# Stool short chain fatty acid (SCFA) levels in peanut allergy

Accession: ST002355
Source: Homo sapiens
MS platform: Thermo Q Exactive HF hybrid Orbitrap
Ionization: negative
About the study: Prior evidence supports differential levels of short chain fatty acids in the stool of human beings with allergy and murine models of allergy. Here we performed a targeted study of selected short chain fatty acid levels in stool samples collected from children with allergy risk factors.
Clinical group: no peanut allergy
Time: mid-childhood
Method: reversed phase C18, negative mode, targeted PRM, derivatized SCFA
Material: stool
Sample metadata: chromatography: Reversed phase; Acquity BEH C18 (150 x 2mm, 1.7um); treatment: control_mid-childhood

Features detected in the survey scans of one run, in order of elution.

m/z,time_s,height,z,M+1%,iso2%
279.9549,345,1.4e4,-,-,-
244.9478,346,2.9e4,-,-,-
425.0990,346,2.9e4,-,-,-
398.0823,346,2.8e4,-,-,-
428.1086,346,2.6e4,-,-,-
231.0307,346,2.2e4,-,-,-
388.8746,346,2.1e4,-,-,-
176.0459,346,3.1e4,-,-,-
246.9365,346,2.9e4,-,-,-
320.0658,346,2.9e4,-,-,-
259.9096,346,2.1e4,-,-,-
474.9551,346,2.0e4,-,-,-
270.0734,346,1.4e4,-,-,-
235.8613,346,1.2e4,-,-,-
430.1145,346,2.6e4,-,-,-
328.8947,346,2.3e4,-,-,-
246.9653,346,2.1e4,-,-,-
316.8748,346,1.8e4,-,-,-
164.0458,346,1.1e4,-,-,-
152.9246,346,1.1e4,-,-,-
328.9512,346,2.8e4,-,-,-
323.9382,346,2.4e4,-,-,-
365.8896,346,1.8e4,-,-,-
294.9433,346,1.4e4,-,-,-
258.0501,346,1.3e4,-,-,-
309.8704,346,1.2e4,-,-,-
462.8794,346,1.2e4,-,-,-
331.0982,347,1.9e4,-,-,-
437.8488,347,1.5e4,-,-,-
284.9323,347,1.4e4,-,-,-
321.1209,347,1.1e4,-,-,-
376.9044,347,9.4e3,-,-,-
384.8754,347,8.5e3,-,-,-
155.0306,347,8.4e3,-,-,-
318.9222,347,1.9e4,-,-,-
182.9211,347,1.7e4,-,-,-
314.9244,347,1.1e4,-,-,-
159.0655,347,1.1e4,-,-,-
332.0563,347,1.0e4,-,-,-
405.8768,347,9.5e3,-,-,-
168.9231,347,8.3e3,-,-,-
188.0348,347,7.8e3,-,-,-
177.9518,347,7.6e3,-,-,-
195.1096,347,1.6e4,-,-,-
275.9815,348,1.4e4,-,-,-
181.9169,348,1.3e4,-,-,-
288.0493,348,1.3e4,-,-,-
415.1265,348,1.1e4,-,-,-
230.0959,348,6.7e3,-,-,-
174.9971,348,2.5e4,-,-,-
200.9328,348,2.1e4,-,-,-
181.9313,348,2.0e4,-,-,-
181.0164,348,1.2e4,-,-,-
222.9835,348,8.3e3,-,-,-
390.8925,348,7.5e3,-,-,-
369.8615,348,1.5e4,-,-,-
339.9092,348,1.1e4,-,-,-
199.0020,348,9.9e3,-,-,-
207.9842,348,8.3e3,-,-,-
396.8824,348,8.2e3,-,-,-
333.0847,348,8.1e3,-,-,-
171.0194,349,1.1e4,-,-,-
239.1290,349,7.3e3,-,-,-
447.1771,349,2.4e4,-,-,-
301.0310,349,1.4e4,-,-,-
437.1484,349,1.1e4,-,-,-
464.1671,349,9.8e3,-,-,-
377.8580,349,7.0e3,-,-,-
272.9445,349,6.5e3,-,-,-
166.0138,349,6.3e3,-,-,-
162.9817,349,6.0e3,-,-,-
207.8775,349,6.0e3,-,-,-
188.8872,349,9.3e3,-,-,-
199.0582,349,7.4e3,-,-,-
222.0883,349,7.0e3,-,-,-
151.0392,349,6.5e3,-,-,-
176.8167,349,2.6e4,-,-,-
277.0945,349,1.3e4,-,-,-
417.9256,349,9.3e3,-,-,-
291.9516,349,7.7e3,-,-,-
193.9320,349,7.0e3,-,-,-
166.0584,350,1.1e4,-,-,-
214.9484,350,7.3e3,-,-,-
239.1230,350,6.8e3,-,-,-
454.2582,350,1.2e4,-,-,-
309.8568,350,9.7e3,-,-,-
180.8119,350,8.4e3,-,-,-
219.9310,350,7.3e3,-,-,-
168.9196,350,6.3e3,-,-,-
423.8435,350,5.6e3,-,-,-
422.9456,350,5.5e3,-,-,-
366.2039,350,1.7e4,-,-,-
282.9539,350,1.2e4,-,-,-
270.9488,350,5.8e3,-,-,-
298.8878,350,5.8e3,-,-,-
303.9324,350,5.4e3,-,-,-
194.9663,350,5.3e3,-,-,-
250.0471,351,1.8e4,-,-,-
287.9060,351,1.1e4,-,-,-
363.8700,351,8.3e3,-,-,-
227.9667,351,6.6e3,-,-,-
434.8731,351,4.9e3,-,-,-
232.9529,351,4.9e3,-,-,-
294.0737,351,1.4e4,-,-,-
191.9314,351,1.3e4,-,-,-
388.8918,351,9.3e3,-,-,-
350.8587,351,7.5e3,-,-,-
355.8557,351,6.6e3,-,-,-
464.8788,351,6.2e3,-,-,-
164.8948,351,5.7e3,-,-,-
160.8413,351,5.4e3,-,-,-
185.0062,351,5.3e3,-,-,-
248.8913,351,4.8e3,-,-,-
305.0644,351,2.8e4,-,-,-
235.8622,351,1.3e4,-,-,-
351.9013,351,9.8e3,-,-,-
316.9064,351,9.0e3,-,-,-
208.0724,351,6.6e3,-,-,-
291.8655,351,6.0e3,-,-,-
158.8923,351,5.5e3,-,-,-
317.8924,351,5.1e3,-,-,-
280.9384,351,4.9e3,-,-,-
184.9181,351,7.1e3,-,-,-
327.8974,351,6.9e3,-,-,-
179.0344,352,6.9e3,-,-,-
443.8316,352,6.3e3,-,-,-
365.9026,352,4.8e3,-,-,-
314.8743,352,7.9e3,-,-,-
154.9274,352,7.0e3,-,-,-
249.9050,352,6.7e3,-,-,-
366.8880,352,6.3e3,-,-,-
420.8603,352,6.3e3,-,-,-
214.8918,352,1.3e4,-,-,-
265.8512,352,8.2e3,-,-,-
351.0953,352,7.6e3,-,-,-
224.9133,352,7.4e3,-,-,-
274.9606,352,5.3e3,-,-,-
182.9209,353,1.5e4,-,-,-
253.0965,353,1.1e4,-,-,-
302.0456,353,1.0e4,-,-,-
271.9247,353,6.1e3,-,-,-
250.8844,353,5.4e3,-,-,-
181.0158,353,1.3e4,-,-,-
350.9880,353,9.9e3,-,-,-
249.9192,353,7.6e3,-,-,-
164.0458,353,7.4e3,-,-,-
336.1319,353,6.0e3,-,-,-
382.0576,353,5.6e3,-,-,-
458.8625,353,5.6e3,-,-,-
363.8892,353,5.3e3,-,-,-
366.0923,353,2.5e4,-,-,-
174.9965,353,2.4e4,-,-,-
235.9899,353,1.3e4,-,-,-
349.9981,353,1.1e4,-,-,-
389.8921,353,7.4e3,-,-,-
198.9222,353,5.9e3,-,-,-
443.0277,353,5.9e3,-,-,-
441.8932,353,5.1e3,-,-,-
235.9625,353,5.0e3,-,-,-
165.9300,353,4.9e3,-,-,-
158.0144,353,5.9e3,-,-,-
283.9296,353,5.4e3,-,-,-
421.8428,353,5.0e3,-,-,-
154.9457,353,4.9e3,-,-,-
348.9901,354,1.5e4,-,-,-
351.9959,354,7.5e3,-,-,-
465.0096,354,6.6e3,-,-,-
324.9085,354,4.8e3,-,-,-
178.8148,354,3.0e4,-,-,-
388.0747,354,1.1e4,-,-,-
430.8616,354,8.0e3,-,-,-
397.0221,354,6.1e3,-,-,-
334.0236,354,5.9e3,-,-,-
370.8872,354,1.5e4,-,-,-
181.9371,354,1.0e4,-,-,-
199.0584,354,6.7e3,-,-,-
254.9418,354,6.4e3,-,-,-
288.9150,354,6.3e3,-,-,-
172.8674,354,5.5e3,-,-,-
295.9056,354,5.1e3,-,-,-
392.8470,354,5.2e3,-,-,-
207.9758,354,5.1e3,-,-,-
317.1397,354,5.0e3,-,-,-
284.9548,354,5.0e3,-,-,-
272.9445,355,5.2e3,-,-,-
318.8754,355,5.0e3,-,-,-
292.1056,355,9.9e3,-,-,-
366.8879,355,6.1e3,-,-,-
240.9247,355,4.8e3,-,-,-
332.9324,355,6.2e3,-,-,-
339.9122,355,6.1e3,-,-,-
192.9323,355,5.7e3,-,-,-
204.9366,355,5.2e3,-,-,-
281.8551,355,5.0e3,-,-,-
182.9212,355,1.8e4,-,-,-
199.8992,356,1.1e4,-,-,-
256.9373,356,6.2e3,-,-,-
186.8876,356,5.5e3,-,-,-
180.8129,356,8.1e3,-,-,-
477.0649,356,5.9e3,-,-,-
400.9099,357,7.1e3,-,-,-
189.0528,357,6.8e3,-,-,-
183.9127,357,5.7e3,-,-,-
248.8909,357,5.0e3,-,-,-
224.8829,357,4.9e3,-,-,-
174.9140,357,2.4e4,-,-,-
180.9289,357,1.2e4,-,-,-
222.9061,357,6.8e3,-,-,-
409.0773,357,2.6e4,1,21,-
377.0665,357,2.1e4,1,18,31
241.8921,357,7.3e3,-,-,-
155.8734,357,5.6e3,-,-,-
303.9323,357,5.1e3,-,-,-
404.0855,357,2.9e4,-,-,-
200.9974,357,2.2e4,-,-,-
250.0471,357,1.4e4,-,-,-
291.0740,357,1.3e4,-,-,-
455.0828,357,1.0e4,-,-,-
223.9019,357,7.5e3,-,-,-
220.9127,357,5.4e3,-,-,-
377.8442,357,5.0e3,-,-,-
199.9209,357,5.0e3,-,-,-
239.9351,357,4.8e3,-,-,-
337.0796,358,9.7e3,-,-,-
354.0697,358,9.3e3,-,-,-
236.9123,358,5.4e3,-,-,-
215.0097,358,2.2e4,-,-,-
450.1640,358,7.3e3,-,-,-
154.9275,358,5.4e3,-,-,-
161.8933,358,5.0e3,-,-,-
268.9857,358,5.0e3,-,-,-
174.9977,359,1.8e4,-,-,-
181.0169,359,9.0e3,-,-,-
416.2423,359,8.1e3,-,-,-
170.8702,359,7.3e3,-,-,-
345.8646,359,5.3e3,-,-,-
186.9335,359,5.1e3,-,-,-
334.8811,359,4.9e3,-,-,-
210.9368,359,7.8e3,-,-,-
196.8846,359,7.6e3,-,-,-
329.1027,359,6.5e3,-,-,-
193.9263,359,5.0e3,-,-,-
288.9148,359,5.1e3,-,-,-
294.9153,359,4.9e3,-,-,-
198.9223,360,6.0e3,-,-,-
187.8731,360,5.5e3,-,-,-
183.9126,360,5.1e3,-,-,-
155.0454,360,4.9e3,-,-,-
356.1218,360,1.4e4,-,-,-
420.8602,360,7.5e3,-,-,-
415.8672,360,6.6e3,-,-,-
166.0138,360,6.2e3,-,-,-
292.8706,360,5.0e3,-,-,-
382.9118,360,4.9e3,-,-,-
423.8434,360,4.8e3,-,-,-
348.8596,360,4.8e3,-,-,-
267.8871,360,5.1e3,-,-,-
173.1178,360,4.9e3,-,-,-
360.1319,360,4.8e3,-,-,-
284.0891,361,2.4e4,-,-,-
188.9327,361,2.3e4,-,-,-
199.8992,361,1.0e4,-,-,-
325.9068,361,7.5e3,-,-,-
174.9334,361,4.7e3,-,-,-
365.9026,361,5.3e3,-,-,-
168.0020,361,5.3e3,-,-,-
334.8809,361,5.8e3,-,-,-
160.9147,361,5.5e3,-,-,-
411.8554,361,5.4e3,-,-,-
320.0658,361,6.8e3,-,-,-
357.0846,361,6.6e3,-,-,-
317.8925,361,6.4e3,-,-,-
284.9322,361,4.8e3,-,-,-
159.8931,362,9.1e3,-,-,-
232.9980,362,8.5e3,-,-,-
183.9126,362,6.0e3,-,-,-
237.9076,362,5.8e3,-,-,-
220.9127,362,4.8e3,-,-,-
168.9232,362,8.2e3,-,-,-
174.9159,362,7.4e3,-,-,-
333.8954,362,6.3e3,-,-,-
291.8653,362,5.6e3,-,-,-
363.8896,362,4.9e3,-,-,-
352.8726,363,7.3e3,-,-,-
354.8960,363,7.0e3,-,-,-
384.8629,363,6.4e3,-,-,-
166.0137,363,6.1e3,-,-,-
290.8738,363,6.0e3,-,-,-
199.9209,363,5.7e3,-,-,-
155.8733,363,5.4e3,-,-,-
215.0096,363,2.2e4,-,-,-
166.9260,363,1.7e4,-,-,-
339.9121,363,7.8e3,-,-,-
209.9187,363,7.0e3,-,-,-
244.8882,363,5.7e3,-,-,-
204.9366,363,5.2e3,-,-,-
252.9968,363,1.6e4,-,-,-
182.9211,363,1.4e4,-,-,-
185.0062,363,7.7e3,-,-,-
199.8989,364,9.1e3,-,-,-
290.9715,364,4.8e3,-,-,-
162.8383,364,5.5e3,-,-,-
469.9136,364,7.4e3,-,-,-
294.0736,364,5.5e3,-,-,-
441.8931,364,5.3e3,-,-,-
244.9603,364,4.9e3,-,-,-
240.9941,364,1.9e4,-,-,-
433.8372,364,4.8e3,-,-,-
199.8989,365,9.3e3,-,-,-
196.9215,365,8.7e3,-,-,-
261.1346,365,8.2e3,-,-,-
315.8642,365,6.0e3,-,-,-
239.9350,365,5.7e3,-,-,-
298.8877,365,5.2e3,-,-,-
228.9940,365,5.1e3,-,-,-
492.8062,365,5.1e3,-,-,-
334.0661,365,2.3e4,-,-,-
307.1052,365,8.1e3,-,-,-
194.9663,365,6.7e3,-,-,-
193.9262,365,4.7e3,-,-,-
242.8760,366,7.6e3,-,-,-
301.9414,366,6.5e3,-,-,-
249.0295,366,4.9e3,-,-,-
153.9960,366,1.4e4,-,-,-
165.0186,366,8.1e3,-,-,-
277.0944,366,6.9e3,-,-,-
366.8879,366,6.5e3,-,-,-
354.8964,366,6.5e3,-,-,-
291.0740,366,5.0e3,-,-,-
182.9212,366,1.6e4,-,-,-
234.9531,366,4.9e3,-,-,-
224.8828,367,5.5e3,-,-,-
369.9222,367,5.0e3,-,-,-
489.8716,367,6.7e3,-,-,-
171.9404,367,6.1e3,-,-,-
165.9299,367,6.0e3,-,-,-
460.8574,367,5.4e3,-,-,-
154.9274,367,5.6e3,-,-,-
416.1430,367,8.4e3,-,-,-
389.1240,367,6.6e3,-,-,-
265.8902,368,1.7e4,-,-,-
375.8440,368,1.1e4,-,-,-
222.9060,368,5.9e3,-,-,-
421.1350,368,4.9e3,-,-,-
309.1480,368,1.7e4,-,-,-
199.8991,368,9.3e3,-,-,-
271.9021,368,5.6e3,-,-,-
186.9334,368,5.0e3,-,-,-
296.0891,368,1.3e4,-,-,-
324.8826,368,1.0e4,-,-,-
226.8999,368,5.1e3,-,-,-
334.8809,368,4.9e3,-,-,-
343.8940,369,6.3e3,-,-,-
231.9555,369,6.2e3,-,-,-
254.9417,369,5.8e3,-,-,-
177.9516,369,5.7e3,-,-,-
174.9963,369,2.5e4,-,-,-
348.0607,369,7.6e3,-,-,-
356.9244,369,5.3e3,-,-,-
290.9493,369,5.2e3,-,-,-
411.8554,369,5.2e3,-,-,-
237.8976,369,5.0e3,-,-,-
263.1502,370,9.3e3,-,-,-
377.8443,370,6.3e3,-,-,-
158.8922,370,5.8e3,-,-,-
174.9151,370,2.1e4,-,-,-
180.9301,370,9.9e3,-,-,-
194.9663,370,6.9e3,-,-,-
300.9322,370,5.6e3,-,-,-
421.8428,370,5.5e3,-,-,-
377.8580,370,5.1e3,-,-,-
329.8388,370,4.8e3,-,-,-
423.0082,370,2.3e4,1,20,-
322.1117,370,7.0e3,-,-,-
464.9605,370,6.1e3,-,-,-
344.1102,371,9.5e3,-,-,-
357.0911,371,5.9e3,-,-,-
382.9119,371,5.3e3,-,-,-
179.9806,371,4.8e3,-,-,-
293.8852,371,1.5e4,-,-,-
323.9096,371,7.8e3,-,-,-
457.0895,371,7.0e3,-,-,-
196.9434,371,5.3e3,-,-,-
384.1101,371,2.1e4,-,-,-
217.8653,372,1.7e4,-,-,-
205.8394,372,1.4e4,-,-,-
239.1229,372,7.6e3,-,-,-
209.8335,372,5.0e3,-,-,-
276.9800,372,4.9e3,-,-,-
295.0508,372,1.6e4,-,-,-
238.0833,372,1.1e4,-,-,-
241.1022,372,1.0e4,-,-,-
443.8316,372,6.9e3,-,-,-
300.9857,372,5.9e3,-,-,-
294.9151,372,4.9e3,-,-,-
369.9222,372,4.8e3,-,-,-
187.8731,372,5.6e3,-,-,-
193.0502,372,5.4e3,-,-,-
354.8963,372,5.0e3,-,-,-
224.8828,372,4.9e3,-,-,-
